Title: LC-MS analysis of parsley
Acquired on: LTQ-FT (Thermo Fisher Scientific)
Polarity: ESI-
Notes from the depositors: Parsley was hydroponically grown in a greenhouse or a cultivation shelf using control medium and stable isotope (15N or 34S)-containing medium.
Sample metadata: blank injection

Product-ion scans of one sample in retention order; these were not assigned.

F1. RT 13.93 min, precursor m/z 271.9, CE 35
225.9 76
228.0 2
234.0 5
236.0 27
254.0 20
255.1 4
257.0 100

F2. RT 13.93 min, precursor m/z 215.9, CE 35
174.1 3
182.1 4
202.8 100

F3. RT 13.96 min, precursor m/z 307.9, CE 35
215.9 100
262.0 5
263.9 33
272.0 6
276.0 3
288.9 3

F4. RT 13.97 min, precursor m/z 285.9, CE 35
240.0 100
241.4 2
242.0 4
249.9 5

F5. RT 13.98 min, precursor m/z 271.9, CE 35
184.0 5
225.9 62
229.0 2
236.1 39
241.9 4
253.9 28
255.1 7
257.0 100

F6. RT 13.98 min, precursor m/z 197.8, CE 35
108.9 25
111.0 15
125.8 48
126.7 15
136.0 9
153.1 23
153.9 100
165.8 31
168.8 11
169.8 81
179.2 26
179.8 75
198.0 28

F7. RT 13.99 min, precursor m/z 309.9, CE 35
209.9 3
216.0 7
217.8 100
222.0 2
266.0 7
274.0 3
291.4 3

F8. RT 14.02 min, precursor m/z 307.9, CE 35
215.9 100
263.9 19
272.1 5
298.1 3

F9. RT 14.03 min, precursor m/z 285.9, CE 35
240.0 100
242.0 7
248.2 2
268.0 4

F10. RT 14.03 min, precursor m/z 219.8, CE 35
146.0 8
147.0 3
149.0 7
174.2 6
175.4 8
176.0 6
182.0 5
183.9 15
201.9 100
204.9 71
220.0 7

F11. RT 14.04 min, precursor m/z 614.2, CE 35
494.2 35
527.0 19
570.1 74
578.7 31
583.8 28
586.8 45
591.3 33
592.3 39
596.3 100
597.1 39
605.6 11

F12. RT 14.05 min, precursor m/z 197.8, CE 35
109.8 22
125.9 32
136.0 56
140.7 22
153.8 100
162.9 15
166.0 15
168.0 19
169.0 11
169.9 18
179.3 20
182.9 58

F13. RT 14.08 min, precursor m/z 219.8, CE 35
72.9 3
83.0 4
145.8 13
151.8 4
158.1 5
172.9 4
175.2 4
175.8 12
181.9 4
184.3 3
190.0 4
190.8 6
201.3 31
202.0 100
203.8 11
204.9 94
219.9 14

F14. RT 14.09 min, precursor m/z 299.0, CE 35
253.0 100
281.0 3

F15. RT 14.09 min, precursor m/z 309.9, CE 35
215.8 7
217.8 100
221.9 4
263.2 5
264.0 2
265.7 9
274.0 3
292.0 8

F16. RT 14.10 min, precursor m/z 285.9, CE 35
239.9 100
241.3 2
242.0 5
257.3 3

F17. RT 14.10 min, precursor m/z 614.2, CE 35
467.8 6
526.0 14
537.1 61
545.9 12
552.5 45
567.8 65
569.9 68
591.4 100
595.9 39
597.5 28

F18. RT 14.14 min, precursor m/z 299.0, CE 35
253.1 100
255.0 4
281.3 4

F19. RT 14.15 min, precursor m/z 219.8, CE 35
146.0 6
173.1 2
173.9 8
175.3 8
176.2 3
181.8 5
184.0 8
189.4 2
201.7 100
204.8 24
220.0 9

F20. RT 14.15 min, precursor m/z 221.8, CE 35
82.9 2
117.9 3
135.0 5
145.9 7
177.8 46
186.0 3
202.0 3
203.9 100
206.7 22
221.9 19

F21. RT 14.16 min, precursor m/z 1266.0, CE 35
1106.2 100
1238.9 4
1249.2 11

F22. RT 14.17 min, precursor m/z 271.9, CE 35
183.9 4
225.9 46
235.9 19
254.0 16
254.9 4
257.0 100
258.0 3

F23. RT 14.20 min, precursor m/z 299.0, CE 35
253.0 100

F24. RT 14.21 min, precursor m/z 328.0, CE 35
200.3 3
218.2 3
235.4 3
236.0 16
282.0 100
284.0 11
285.0 2
291.9 2
310.1 6
311.0 3

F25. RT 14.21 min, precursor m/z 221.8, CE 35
133.9 3
145.7 13
175.9 9
177.9 78
183.9 3
186.1 4
193.0 8
203.8 100
205.1 3
206.9 16
221.8 8

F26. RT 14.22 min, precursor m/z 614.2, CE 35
496.9 31
526.8 13
568.1 100
569.9 21
595.9 28

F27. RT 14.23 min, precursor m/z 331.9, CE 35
235.9 6
240.0 14
244.0 2
266.1 2
285.9 100
287.7 6
289.1 2
292.1 3
300.4 6
313.9 3
317.0 4

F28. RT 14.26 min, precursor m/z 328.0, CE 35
232.0 10
235.9 18
241.4 3
260.0 5
270.0 4
282.0 100
283.9 14
292.1 4
300.2 3
310.0 11

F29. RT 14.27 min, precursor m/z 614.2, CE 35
416.3 39
518.9 34
540.8 33
546.0 29
549.0 100
559.0 34
573.0 51
577.6 20
595.8 17
598.9 43

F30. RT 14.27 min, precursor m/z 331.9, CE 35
181.9 5
221.9 2
225.8 3
234.7 3
240.0 20
285.9 100
303.7 3
313.9 11
314.8 3
